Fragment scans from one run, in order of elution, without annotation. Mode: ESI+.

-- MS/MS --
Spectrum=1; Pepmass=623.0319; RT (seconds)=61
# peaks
623.0313|0.608
558.0172|0.392
540.0063|1.000
477.9880|0.466
475.9935|0.425
455.9871|0.456
415.9717|0.236
413.9754|0.271
395.9699|0.159
393.9706|0.657
351.9579|0.214
331.9528|0.325
289.9422|0.276
287.9478|0.193
269.9382|0.209
125.9918|0.172

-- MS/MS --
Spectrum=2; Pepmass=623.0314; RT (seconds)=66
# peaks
623.0323|1.000
558.0172|0.264
540.0065|0.833
477.9902|0.386
475.9938|0.330
455.9897|0.304
415.9726|0.209
413.9780|0.218
393.9716|0.397
353.9570|0.091
351.9602|0.195
333.9512|0.094
331.9544|0.247
329.9574|0.112
291.9393|0.087
289.9441|0.199
269.9372|0.108
125.9913|0.097

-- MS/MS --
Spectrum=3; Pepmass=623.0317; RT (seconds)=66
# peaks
623.0312|1.000
558.0176|0.354
541.0064|0.137
540.0064|0.925
477.9899|0.540
475.9933|0.385
457.9828|0.112
455.9886|0.385
415.9721|0.274
413.9761|0.315
393.9708|0.540
353.9566|0.131
351.9602|0.235
331.9537|0.294
290.9269|0.112
289.9447|0.221
287.9487|0.118
125.9910|0.145

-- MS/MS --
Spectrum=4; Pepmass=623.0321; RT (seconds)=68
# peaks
623.0327|1.000
558.0161|0.408
540.0062|0.951
477.9897|0.573
475.9946|0.365
457.9858|0.111
455.9875|0.323
415.9715|0.269
413.9765|0.338
393.9706|0.506
373.9647|0.118
353.9554|0.140
351.9603|0.193
331.9548|0.285
290.9276|0.123
289.9423|0.195
287.9475|0.110
269.9369|0.134

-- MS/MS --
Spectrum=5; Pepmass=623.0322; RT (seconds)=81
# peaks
623.0319|1.000
558.0177|0.274
541.0074|0.114
540.0059|0.881
477.9910|0.445
475.9942|0.342
455.9879|0.280
415.9732|0.210
413.9779|0.253
393.9700|0.383
353.9574|0.107
351.9598|0.142
331.9540|0.251
290.9291|0.092
289.9438|0.153
287.9477|0.082
269.9370|0.100
125.9919|0.088

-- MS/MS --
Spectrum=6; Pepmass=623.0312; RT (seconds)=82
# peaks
623.0313|1.000
558.0161|0.282
540.0059|0.684
477.9899|0.389
475.9937|0.310
455.9875|0.291
415.9737|0.186
413.9777|0.206
393.9700|0.316
353.9588|0.113
351.9594|0.167
331.9540|0.239
329.9568|0.088
291.9377|0.103
290.9279|0.084
289.9440|0.162
269.9359|0.128
125.9911|0.110

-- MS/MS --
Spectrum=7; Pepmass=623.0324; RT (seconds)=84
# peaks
623.0319|1.000
558.0158|0.225
541.0070|0.115
540.0061|0.819
477.9893|0.394
475.9933|0.307
455.9866|0.271
415.9710|0.165
413.9765|0.217
393.9705|0.394
373.9659|0.087
351.9606|0.147
331.9544|0.221
329.9586|0.088
291.9379|0.100
289.9434|0.153
287.9468|0.091
125.9912|0.091

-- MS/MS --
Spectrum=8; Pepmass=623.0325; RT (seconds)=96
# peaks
623.0325|1.000
558.0169|0.286
541.0129|0.093
540.0063|0.721
477.9901|0.430
475.9960|0.312
457.9840|0.109
455.9887|0.264
415.9716|0.213
413.9796|0.232
393.9711|0.376
373.9646|0.108
351.9609|0.166
331.9533|0.261
291.9369|0.132
290.9283|0.124
289.9427|0.158
269.9373|0.105

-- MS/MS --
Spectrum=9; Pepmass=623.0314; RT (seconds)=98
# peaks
623.0312|1.000
558.0153|0.324
541.0117|0.122
540.0074|0.839
477.9904|0.460
475.9940|0.296
455.9869|0.337
415.9733|0.238
413.9773|0.324
393.9718|0.461
351.9614|0.191
331.9537|0.266
291.9393|0.117
290.9285|0.108
289.9435|0.223
274.9318|0.104
269.9371|0.128
125.9912|0.124

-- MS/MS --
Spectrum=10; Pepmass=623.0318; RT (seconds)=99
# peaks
623.0316|1.000
558.0167|0.241
541.0120|0.089
540.0060|0.766
477.9886|0.392
475.9934|0.313
457.9844|0.078
455.9880|0.300
415.9726|0.212
413.9784|0.220
393.9721|0.361
353.9579|0.108
351.9604|0.168
331.9537|0.216
329.9586|0.085
291.9394|0.109
289.9441|0.125
269.9383|0.126

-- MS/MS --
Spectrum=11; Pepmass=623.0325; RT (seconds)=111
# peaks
623.0314|1.000
558.0162|0.259
541.0077|0.098
540.0065|0.838
477.9897|0.419
475.9923|0.276
457.9818|0.105
455.9879|0.291
415.9734|0.190
413.9766|0.297
393.9706|0.419
353.9558|0.103
351.9600|0.141
331.9537|0.250
290.9272|0.113
289.9445|0.137
269.9364|0.118
125.9910|0.125

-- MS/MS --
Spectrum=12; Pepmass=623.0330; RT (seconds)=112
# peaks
623.0314|1.000
558.0175|0.305
540.0065|0.804
477.9893|0.490
475.9933|0.370
455.9882|0.341
415.9724|0.269
413.9768|0.297
393.9699|0.430
353.9566|0.122
351.9602|0.223
331.9531|0.306
329.9573|0.113
291.9386|0.120
290.9283|0.139
289.9442|0.233
269.9371|0.134
125.9908|0.148

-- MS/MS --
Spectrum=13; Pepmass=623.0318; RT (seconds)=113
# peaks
623.0322|1.000
558.0187|0.321
541.0075|0.099
540.0056|0.881
477.9899|0.451
475.9941|0.313
455.9869|0.262
415.9715|0.211
413.9783|0.215
395.9663|0.107
393.9707|0.405
373.9616|0.098
351.9594|0.187
331.9543|0.200
289.9442|0.150
274.9321|0.092
269.9374|0.126
125.9918|0.089

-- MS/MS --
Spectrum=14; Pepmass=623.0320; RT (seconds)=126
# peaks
623.0315|0.967
558.0177|0.349
540.0067|1.000
477.9892|0.574
475.9941|0.372
455.9881|0.387
415.9724|0.287
413.9774|0.363
393.9709|0.547
353.9559|0.134
351.9602|0.209
331.9542|0.338
291.9384|0.124
290.9279|0.142
289.9436|0.239
274.9329|0.123
269.9376|0.173
125.9910|0.159

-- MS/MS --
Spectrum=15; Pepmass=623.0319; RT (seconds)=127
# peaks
623.0326|1.000
558.0179|0.274
541.0103|0.093
540.0067|0.802
477.9902|0.423
475.9942|0.344
455.9878|0.299
415.9728|0.227
413.9757|0.267
393.9702|0.356
351.9591|0.193
333.9500|0.102
331.9541|0.229
290.9286|0.117
289.9438|0.140
287.9474|0.097
269.9366|0.125
125.9917|0.103

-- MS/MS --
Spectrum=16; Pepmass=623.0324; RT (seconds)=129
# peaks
623.0322|1.000
558.0153|0.318
541.0097|0.111
540.0074|0.780
477.9902|0.464
475.9947|0.335
457.9864|0.120
455.9873|0.300
415.9732|0.236
413.9775|0.304
393.9713|0.397
353.9567|0.108
351.9600|0.165
331.9539|0.252
291.9388|0.118
290.9284|0.106
289.9433|0.184
125.9907|0.137

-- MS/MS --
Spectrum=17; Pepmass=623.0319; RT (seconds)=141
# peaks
623.0332|1.000
558.0164|0.402
541.0107|0.140
540.0062|0.968
477.9896|0.581
475.9948|0.398
457.9823|0.143
455.9875|0.307
415.9735|0.230
413.9773|0.280
393.9708|0.547
353.9545|0.138
351.9601|0.261
331.9536|0.355
289.9431|0.277
287.9484|0.146
269.9363|0.176
125.9912|0.155

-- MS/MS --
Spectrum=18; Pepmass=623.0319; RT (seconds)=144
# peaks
623.0322|1.000
558.0162|0.308
541.0071|0.108
540.0059|0.817
477.9904|0.476
475.9950|0.349
457.9821|0.109
455.9885|0.282
415.9719|0.200
413.9771|0.332
393.9708|0.368
353.9556|0.111
351.9610|0.185
331.9540|0.254
290.9267|0.101
289.9444|0.183
269.9363|0.141
125.9913|0.123

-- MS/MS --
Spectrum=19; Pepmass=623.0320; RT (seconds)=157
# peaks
623.0312|0.961
558.0176|0.336
541.0084|0.131
540.0060|1.000
477.9896|0.557
475.9928|0.410
455.9858|0.335
415.9709|0.291
413.9773|0.361
393.9700|0.564
353.9554|0.127
351.9592|0.259
331.9534|0.306
311.9479|0.124
291.9386|0.131
290.9283|0.163
289.9438|0.226
269.9376|0.175

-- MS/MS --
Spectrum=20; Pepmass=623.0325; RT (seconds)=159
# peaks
623.0313|1.000
558.0161|0.315
541.0080|0.119
540.0057|0.817
477.9894|0.493
475.9940|0.374
457.9872|0.123
455.9884|0.276
415.9722|0.257
413.9771|0.265
393.9718|0.389
351.9599|0.188
331.9539|0.282
291.9408|0.122
290.9278|0.103
289.9433|0.169
269.9362|0.142
125.9913|0.129

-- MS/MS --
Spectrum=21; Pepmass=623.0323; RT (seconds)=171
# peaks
623.0314|1.000
558.0173|0.342
540.0068|0.911
477.9897|0.621
475.9943|0.355
457.9820|0.123
455.9874|0.307
415.9739|0.271
413.9776|0.288
393.9714|0.436
353.9545|0.114
351.9594|0.252
331.9543|0.360
291.9376|0.105
290.9276|0.136
289.9433|0.203
269.9363|0.140
125.9919|0.132

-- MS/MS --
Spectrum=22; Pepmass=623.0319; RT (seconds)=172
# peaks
623.0328|1.000
558.0172|0.331
540.0076|0.968
477.9904|0.539
475.9934|0.344
457.9831|0.122
455.9879|0.328
415.9741|0.313
413.9773|0.337
393.9712|0.414
351.9614|0.214
331.9553|0.254
291.9424|0.127
290.9284|0.127
289.9442|0.211
287.9486|0.126
269.9376|0.176
125.9924|0.131

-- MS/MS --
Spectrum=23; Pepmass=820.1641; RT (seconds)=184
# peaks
622.0262|0.247
200.1478|0.113
199.1443|1.000
197.1291|0.047

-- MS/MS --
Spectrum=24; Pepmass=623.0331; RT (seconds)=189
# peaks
623.0322|1.000
558.0175|0.263
540.0063|0.784
477.9902|0.455
475.9933|0.327
455.9880|0.289
415.9745|0.247
413.9761|0.262
393.9716|0.504
351.9605|0.188
331.9554|0.269
329.9590|0.094
291.9382|0.104
290.9282|0.112
289.9430|0.149
287.9490|0.102
269.9368|0.123
125.9913|0.138

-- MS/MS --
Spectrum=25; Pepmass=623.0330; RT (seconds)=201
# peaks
623.0309|1.000
558.0161|0.350
540.0067|0.876
477.9893|0.576
475.9936|0.427
457.9825|0.114
455.9879|0.375
415.9732|0.288
413.9778|0.329
393.9713|0.543
353.9560|0.129
351.9605|0.206
333.9491|0.115
331.9537|0.298
291.9393|0.129
290.9288|0.141
289.9435|0.232
125.9910|0.190

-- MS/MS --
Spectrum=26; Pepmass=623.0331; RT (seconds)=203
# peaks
623.0308|1.000
558.0178|0.284
541.0072|0.117
540.0066|0.772
477.9900|0.384
475.9947|0.249
455.9880|0.317
415.9721|0.237
413.9774|0.224
393.9716|0.385
353.9547|0.091
351.9618|0.136
331.9544|0.251
291.9392|0.098
290.9284|0.100
289.9443|0.155
269.9375|0.120
125.9918|0.117

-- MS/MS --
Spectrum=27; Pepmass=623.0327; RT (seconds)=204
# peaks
623.0319|1.000
558.0162|0.301
540.0063|0.852
477.9898|0.488
475.9945|0.355
457.9839|0.106
455.9871|0.286
415.9729|0.217
413.9772|0.266
393.9705|0.436
373.9653|0.106
351.9608|0.167
331.9536|0.250
291.9384|0.112
290.9278|0.119
289.9454|0.177
269.9364|0.110
125.9912|0.117

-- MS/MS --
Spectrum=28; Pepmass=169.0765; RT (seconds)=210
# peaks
169.0759|1.000
115.0542|0.149

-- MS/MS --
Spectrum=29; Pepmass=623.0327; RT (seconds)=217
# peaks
623.0322|1.000
558.0156|0.285
541.0095|0.094
540.0057|0.701
477.9907|0.441
475.9927|0.259
457.9835|0.099
455.9870|0.225
415.9715|0.173
413.9772|0.229
393.9701|0.322
351.9603|0.165
331.9536|0.231
329.9579|0.083
291.9385|0.091
290.9276|0.089
289.9426|0.138
269.9359|0.119

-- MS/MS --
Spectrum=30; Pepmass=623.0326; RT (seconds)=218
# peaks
623.0316|1.000
558.0174|0.345
541.0111|0.145
540.0060|0.788
477.9892|0.404
475.9937|0.327
455.9863|0.320
415.9726|0.212
413.9769|0.260
393.9709|0.458
373.9643|0.109
351.9598|0.189
331.9529|0.220
329.9593|0.128
290.9291|0.120
289.9427|0.193
269.9370|0.124
125.9917|0.114

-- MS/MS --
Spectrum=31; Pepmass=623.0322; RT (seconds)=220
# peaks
623.0328|1.000
558.0167|0.300
540.0068|0.742
477.9901|0.409
475.9945|0.275
457.9817|0.097
455.9882|0.218
415.9740|0.196
413.9770|0.217
393.9704|0.348
353.9582|0.094
351.9624|0.209
331.9544|0.269
291.9398|0.088
290.9292|0.100
289.9452|0.202
269.9382|0.131
125.9923|0.096

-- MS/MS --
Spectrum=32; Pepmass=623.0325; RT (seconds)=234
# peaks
623.0312|1.000
558.0174|0.255
540.0068|0.780
477.9901|0.427
475.9955|0.348
457.9853|0.103
455.9877|0.272
415.9727|0.218
413.9769|0.233
393.9699|0.438
351.9603|0.169
331.9547|0.230
329.9587|0.136
291.9396|0.118
290.9303|0.102
289.9425|0.177
269.9397|0.115
125.9915|0.115

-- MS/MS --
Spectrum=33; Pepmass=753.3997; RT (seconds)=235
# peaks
753.3978|1.000
481.2247|0.072
350.2045|0.073
263.1732|0.108
255.1698|0.050
245.1606|0.055
131.0815|0.111
114.0541|0.058
113.0704|0.039
105.1019|0.129
88.0752|0.072
86.0597|0.152

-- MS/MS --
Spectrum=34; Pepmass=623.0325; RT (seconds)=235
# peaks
623.0319|1.000
558.0182|0.354
540.0065|0.810
477.9906|0.334
475.9944|0.273
457.9843|0.104
455.9878|0.338
415.9730|0.216
413.9785|0.234
393.9697|0.322
373.9647|0.088
353.9554|0.086
351.9605|0.176
333.9513|0.111
331.9536|0.272
291.9407|0.105
289.9441|0.124
287.9482|0.091

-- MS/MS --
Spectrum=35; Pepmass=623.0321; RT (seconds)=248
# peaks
623.0334|1.000
558.0173|0.327
541.0081|0.100
540.0073|0.775
477.9898|0.411
475.9943|0.316
457.9824|0.100
455.9877|0.323
415.9731|0.210
413.9777|0.240
393.9716|0.373
351.9598|0.169
331.9550|0.301
291.9380|0.121
289.9429|0.204
287.9482|0.112
269.9375|0.129
125.9917|0.099

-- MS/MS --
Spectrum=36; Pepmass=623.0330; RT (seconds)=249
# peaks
623.0318|1.000
558.0170|0.275
540.0064|0.816
477.9886|0.441
475.9949|0.310
455.9875|0.351
415.9702|0.173
413.9775|0.216
393.9707|0.328
353.9553|0.101
351.9595|0.199
331.9540|0.224
311.9481|0.099
291.9393|0.115
290.9269|0.103
289.9449|0.160
269.9375|0.130
125.9915|0.098

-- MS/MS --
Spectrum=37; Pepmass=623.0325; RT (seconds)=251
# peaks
623.0312|1.000
558.0178|0.288
541.0091|0.109
540.0074|0.863
477.9893|0.547
475.9962|0.290
455.9870|0.258
415.9731|0.268
413.9786|0.282
393.9714|0.387
373.9639|0.127
351.9606|0.242
333.9515|0.102
331.9555|0.318
290.9284|0.116
289.9438|0.215
269.9375|0.128
125.9917|0.110

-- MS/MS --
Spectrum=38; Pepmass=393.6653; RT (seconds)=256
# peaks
393.6646|0.428
386.6559|0.687
131.0819|0.427
113.0709|0.728
86.0597|1.000
72.0800|0.538
70.0647|0.319

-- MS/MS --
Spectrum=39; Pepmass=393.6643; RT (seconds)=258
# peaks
393.6623|0.490
387.1542|0.501
386.6579|0.923
131.0814|0.508
113.0709|0.907
86.0602|1.000
72.0800|0.908
70.0649|0.706

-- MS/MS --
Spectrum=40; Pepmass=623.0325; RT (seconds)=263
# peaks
623.0322|1.000
558.0166|0.285
540.0065|0.764
477.9901|0.419
475.9927|0.314
457.9841|0.114
455.9881|0.292
415.9727|0.200
413.9778|0.219
393.9714|0.382
373.9627|0.107
351.9591|0.176
333.9502|0.095
331.9536|0.286
291.9402|0.112
289.9441|0.145
269.9376|0.104
125.9913|0.130

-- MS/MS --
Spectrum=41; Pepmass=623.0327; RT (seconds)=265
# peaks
623.0316|1.000
558.0187|0.334
541.0117|0.094
540.0059|0.787
477.9886|0.440
475.9937|0.273
457.9820|0.091
455.9875|0.287
415.9738|0.206
413.9762|0.233
393.9704|0.453
351.9593|0.193
331.9543|0.300
311.9491|0.080
290.9276|0.080
289.9440|0.183
287.9465|0.086
125.9913|0.091

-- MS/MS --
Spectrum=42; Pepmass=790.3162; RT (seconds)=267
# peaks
790.3148|1.000
458.1279|0.042
457.1250|0.144
388.1293|0.059
311.0800|0.049
301.0957|0.063

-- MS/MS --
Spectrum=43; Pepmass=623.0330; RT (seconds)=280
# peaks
623.0311|1.000
621.3055|0.122
558.0163|0.333
541.0105|0.118
540.0073|0.822
477.9899|0.412
475.9930|0.332
455.9873|0.287
415.9735|0.218
413.9780|0.230
393.9708|0.377
353.9559|0.120
351.9604|0.196
331.9542|0.208
291.9382|0.123
290.9276|0.122
289.9439|0.162
269.9366|0.105

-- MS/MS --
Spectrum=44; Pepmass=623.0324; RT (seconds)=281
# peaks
623.0322|1.000
558.0169|0.322
541.0079|0.111
540.0063|0.854
477.9905|0.473
475.9930|0.335
455.9869|0.288
415.9716|0.225
413.9765|0.305
393.9715|0.467
353.9552|0.097
351.9581|0.170
333.9510|0.106
331.9542|0.270
290.9272|0.104
289.9423|0.223
269.9373|0.113
125.9915|0.116

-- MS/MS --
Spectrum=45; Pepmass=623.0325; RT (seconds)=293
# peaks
623.0328|1.000
558.0153|0.331
541.0080|0.128
540.0070|0.849
477.9893|0.495
475.9950|0.343
455.9868|0.286
415.9723|0.228
413.9767|0.296
393.9719|0.498
373.9648|0.115
351.9604|0.189
333.9496|0.123
331.9544|0.329
291.9402|0.126
289.9442|0.208
269.9374|0.203
125.9913|0.167

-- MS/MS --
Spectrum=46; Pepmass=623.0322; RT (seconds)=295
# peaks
623.0322|0.954
558.0165|0.323
540.0063|1.000
477.9909|0.525
475.9927|0.422
457.9833|0.115
455.9892|0.272
415.9733|0.272
413.9761|0.358
393.9712|0.575
351.9596|0.211
331.9530|0.357
311.9480|0.113
291.9387|0.136
290.9264|0.159
289.9428|0.231
287.9486|0.128
269.9383|0.168

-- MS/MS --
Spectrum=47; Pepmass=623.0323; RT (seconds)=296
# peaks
623.0320|1.000
558.0160|0.284
541.0057|0.083
540.0057|0.748
477.9899|0.376
475.9937|0.285
455.9877|0.241
415.9719|0.193
413.9771|0.199
393.9718|0.396
353.9572|0.083
351.9607|0.145
333.9487|0.077
331.9534|0.190
291.9376|0.100
290.9278|0.107
289.9421|0.185
269.9380|0.104

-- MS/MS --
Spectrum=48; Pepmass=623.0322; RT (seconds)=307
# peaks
623.0316|1.000
558.0151|0.284
541.0122|0.110
540.0063|0.796
477.9882|0.359
475.9949|0.267
457.9823|0.090
455.9861|0.250
415.9725|0.185
413.9773|0.221
393.9698|0.338
353.9554|0.085
351.9590|0.209
331.9546|0.244
290.9272|0.116
289.9434|0.176
269.9388|0.118
125.9917|0.114

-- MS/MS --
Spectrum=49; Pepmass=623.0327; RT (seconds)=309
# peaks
623.0313|1.000
558.0174|0.354
540.0060|0.888
477.9897|0.443
475.9951|0.358
455.9875|0.373
415.9725|0.210
413.9774|0.275
393.9713|0.467
351.9604|0.224
333.9487|0.107
331.9546|0.302
329.9565|0.113
291.9385|0.130
290.9270|0.110
289.9421|0.207
269.9366|0.138
125.9915|0.161

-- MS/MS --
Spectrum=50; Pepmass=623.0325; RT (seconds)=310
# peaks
623.0312|1.000
558.0167|0.325
541.0105|0.150
540.0062|0.809
477.9899|0.480
475.9936|0.355
455.9879|0.336
415.9722|0.252
413.9772|0.343
393.9707|0.417
351.9605|0.181
333.9489|0.151
331.9539|0.356
290.9273|0.129
289.9430|0.186
287.9491|0.113
269.9358|0.132
125.9910|0.152

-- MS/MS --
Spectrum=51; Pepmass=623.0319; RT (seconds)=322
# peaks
623.0322|1.000
558.0176|0.302
541.0105|0.135
540.0050|0.759
477.9910|0.445
475.9947|0.339
455.9861|0.266
415.9732|0.214
413.9782|0.236
393.9705|0.392
373.9634|0.096
353.9575|0.123
351.9607|0.225
331.9531|0.288
290.9264|0.126
289.9434|0.188
269.9382|0.097
267.9416|0.093

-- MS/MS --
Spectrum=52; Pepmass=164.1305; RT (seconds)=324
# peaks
164.1309|1.000
150.1108|0.099
149.1073|0.851
148.0995|0.129
147.0918|0.121
134.0833|0.182
133.0758|0.102
108.0672|0.054

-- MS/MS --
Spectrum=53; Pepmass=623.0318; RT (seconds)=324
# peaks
623.0322|1.000
558.0149|0.304
540.0068|0.845
477.9905|0.447
475.9932|0.309
455.9875|0.261
415.9738|0.235
413.9779|0.249
393.9712|0.426
353.9546|0.095
351.9597|0.140
331.9535|0.250
311.9472|0.096
290.9254|0.109
289.9442|0.160
287.9471|0.110
274.9318|0.092
269.9368|0.115

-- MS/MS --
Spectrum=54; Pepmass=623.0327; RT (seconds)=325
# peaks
623.0322|1.000
558.0161|0.253
541.0084|0.105
540.0064|0.883
477.9911|0.450
475.9940|0.416
455.9877|0.310
415.9734|0.179
413.9761|0.211
395.9659|0.091
393.9704|0.439
351.9593|0.181
331.9548|0.234
291.9418|0.097
290.9298|0.127
289.9435|0.197
269.9363|0.104
125.9928|0.094

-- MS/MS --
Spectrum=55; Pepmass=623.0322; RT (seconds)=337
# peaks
623.0316|1.000
558.0173|0.277
540.0070|0.834
477.9895|0.436
475.9941|0.319
457.9843|0.120
455.9888|0.296
415.9740|0.238
413.9782|0.254
393.9705|0.455
373.9645|0.108
351.9610|0.131
331.9543|0.340
311.9510|0.106
289.9447|0.213
287.9471|0.129
274.9329|0.106
269.9373|0.130

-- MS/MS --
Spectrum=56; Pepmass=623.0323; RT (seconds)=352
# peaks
623.0316|1.000
558.0154|0.320
541.0120|0.100
540.0059|0.751
477.9898|0.444
475.9937|0.287
455.9890|0.265
415.9749|0.188
413.9772|0.228
395.9677|0.089
393.9708|0.378
353.9565|0.088
351.9594|0.153
331.9530|0.197
290.9272|0.113
289.9427|0.134
269.9369|0.107
125.9912|0.112

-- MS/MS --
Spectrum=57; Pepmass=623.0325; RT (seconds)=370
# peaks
623.0325|1.000
558.0175|0.293
540.0063|0.782
477.9892|0.428
475.9945|0.308
455.9877|0.290
415.9729|0.198
413.9763|0.260
393.9710|0.420
353.9557|0.109
351.9602|0.185
333.9495|0.126
331.9536|0.249
290.9279|0.095
289.9438|0.142
287.9467|0.091
269.9374|0.116
125.9915|0.102

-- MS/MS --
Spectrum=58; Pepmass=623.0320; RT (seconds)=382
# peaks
623.0312|1.000
558.0185|0.303
540.0061|0.847
477.9901|0.416
475.9935|0.328
455.9891|0.263
415.9735|0.204
413.9766|0.233
393.9711|0.449
373.9641|0.085
351.9606|0.150
331.9544|0.264
311.9464|0.081
291.9398|0.085
290.9276|0.134
289.9427|0.186
269.9360|0.112
125.9914|0.098

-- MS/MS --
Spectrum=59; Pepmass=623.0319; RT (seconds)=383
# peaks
623.0320|1.000
558.0159|0.283
540.0072|0.725
477.9896|0.450
475.9944|0.269
455.9874|0.266
415.9735|0.182
413.9778|0.223
393.9704|0.396
351.9597|0.193
331.9541|0.200
329.9580|0.087
290.9263|0.092
289.9417|0.115
287.9496|0.107
269.9375|0.120
248.9795|0.090
125.9911|0.133

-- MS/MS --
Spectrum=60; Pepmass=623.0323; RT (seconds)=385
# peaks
623.0315|1.000
558.0153|0.240
541.0103|0.118
540.0080|0.672
477.9894|0.396
475.9956|0.272
457.9876|0.088
455.9862|0.271
415.9727|0.182
413.9768|0.236
393.9700|0.282
351.9626|0.149
331.9554|0.236
291.9395|0.109
289.9431|0.158
287.9500|0.099
269.9375|0.101
125.9908|0.104

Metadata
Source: Burkholderia cenocepacia
Acquired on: impact II
Extract: ethyl acetate
Medium: M9 minimal medium
Genotype: wild type
Method: positive mode, impact II
Strain: K56-2
Dataset: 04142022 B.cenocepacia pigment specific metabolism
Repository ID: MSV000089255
